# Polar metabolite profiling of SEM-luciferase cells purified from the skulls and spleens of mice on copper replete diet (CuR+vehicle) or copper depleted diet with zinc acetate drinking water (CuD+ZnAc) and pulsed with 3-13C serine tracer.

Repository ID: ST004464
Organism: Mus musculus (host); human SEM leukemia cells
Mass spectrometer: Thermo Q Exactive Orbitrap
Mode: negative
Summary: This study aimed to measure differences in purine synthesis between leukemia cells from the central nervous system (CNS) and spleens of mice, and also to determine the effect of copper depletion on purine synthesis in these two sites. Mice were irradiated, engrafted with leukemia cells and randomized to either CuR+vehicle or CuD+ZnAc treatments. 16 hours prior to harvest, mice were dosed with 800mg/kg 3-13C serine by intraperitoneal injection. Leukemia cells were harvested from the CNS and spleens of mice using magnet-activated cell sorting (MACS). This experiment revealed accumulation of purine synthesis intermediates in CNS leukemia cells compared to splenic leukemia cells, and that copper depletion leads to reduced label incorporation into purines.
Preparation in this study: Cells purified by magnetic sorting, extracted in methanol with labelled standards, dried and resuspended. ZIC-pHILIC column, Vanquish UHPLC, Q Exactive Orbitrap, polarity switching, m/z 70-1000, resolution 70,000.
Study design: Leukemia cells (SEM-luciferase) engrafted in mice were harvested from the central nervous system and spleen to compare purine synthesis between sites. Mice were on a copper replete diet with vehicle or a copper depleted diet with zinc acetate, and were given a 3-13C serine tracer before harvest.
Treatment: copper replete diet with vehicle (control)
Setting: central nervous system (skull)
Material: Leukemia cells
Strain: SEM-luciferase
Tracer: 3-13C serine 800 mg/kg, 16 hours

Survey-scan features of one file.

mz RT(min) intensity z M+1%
319.032 12.24 1.0e6 - -
80.012 12.24 3.2e5 - -
233.031 12.24 3.2e5 - -
372.972 12.24 2.4e5 - -
286.069 12.24 2.2e5 - -
216.910 12.24 1.9e5 - -
135.971 12.24 1.7e5 - -
484.050 12.26 2.4e5 - -
130.999 12.26 2.2e5 - -
287.924 12.26 1.9e5 - -
143.035 12.26 1.7e5 - -
164.072 12.26 1.3e5 - -
197.980 12.28 1.1e6 - -
257.031 12.28 3.7e5 - -
449.059 12.28 2.6e5 - -
202.036 12.28 1.7e5 - -
230.981 12.28 1.5e5 - -
229.036 12.28 1.4e5 - -
186.041 12.28 8.4e4 - -
339.058 12.30 1.4e6 - -
304.080 12.30 6.1e5 - -
267.073 12.30 4.3e5 - -
219.052 12.30 2.3e5 - -
191.011 12.30 2.0e5 - -
185.083 12.30 1.3e5 - -
91.030 12.30 1.1e5 - -
128.038 12.30 1.1e5 - -
215.986 12.30 1.1e5 - -
383.048 12.32 4.2e5 - -
218.020 12.32 2.0e5 - -
265.149 12.32 1.5e5 - -
249.062 12.32 1.3e5 - -
269.132 12.32 1.1e5 - -
185.987 12.34 6.2e5 - -
516.966 12.34 2.3e5 - -
565.099 12.34 1.9e5 - -
158.010 12.34 1.8e5 - -
96.985 12.34 1.2e5 - -
130.015 12.34 1.2e5 - -
167.035 12.34 9.6e4 - -
595.976 12.34 9.6e4 - -
97.030 12.36 2.6e5 - -
193.036 12.36 1.6e5 - -
215.057 12.36 1.2e5 - -
227.022 12.36 1.2e5 - -
251.042 12.36 1.1e5 - -
155.035 12.38 1.0e5 - -
118.023 12.38 9.5e4 - -
127.040 12.40 1.4e5 - -
130.088 12.40 1.1e5 - -
151.052 12.40 9.3e4 - -
365.037 12.42 1.0e5 - -
165.067 12.42 9.0e4 - -
341.197 12.42 8.3e4 - -
454.094 12.42 7.7e4 - -
265.021 12.44 3.2e5 - -
249.026 12.44 1.5e5 - -
235.985 12.44 1.5e5 - -
139.052 12.44 1.4e5 - -
150.002 12.44 1.1e5 - -
288.951 12.44 1.1e5 - -
88.988 12.46 2.3e6 - -
422.089 12.46 5.3e5 - -
197.997 12.46 4.0e5 - -
142.027 12.46 1.9e5 - -
125.900 12.46 1.8e5 - -
337.332 12.46 1.5e5 - -
138.965 12.46 1.5e5 - -
393.051 12.46 1.4e5 - -
394.993 12.46 1.1e5 - -
297.084 12.46 1.0e5 - -
198.022 12.46 8.1e4 - -
124.008 12.48 1.2e5 - -
131.072 12.48 1.1e5 - -
290.033 12.48 1.1e5 - -
251.962 12.48 9.6e4 - -
158.935 12.50 1.2e5 - -
260.993 12.50 1.2e5 - -
82.961 12.50 1.0e5 - -
182.059 12.50 9.5e4 - -
169.099 12.50 8.4e4 - -
341.074 12.52 3.4e5 - -
203.020 12.52 1.4e5 - -
390.033 12.52 1.3e5 - -
297.245 12.52 1.2e5 - -
315.996 12.54 4.5e5 - -
126.028 12.54 2.1e5 - -
356.027 12.54 1.9e5 - -
118.009 12.54 9.4e4 - -
256.956 12.54 8.7e4 - -
146.994 12.56 1.0e5 - -
170.046 12.56 9.8e4 - -
139.040 12.56 9.2e4 - -
291.009 12.56 8.8e4 - -
158.994 12.57 1.7e5 - -
207.030 12.57 1.5e5 - -
282.045 12.57 8.2e4 - -
152.012 12.57 8.0e4 - -
169.015 12.59 7.0e5 - -
261.026 12.59 4.0e5 - -
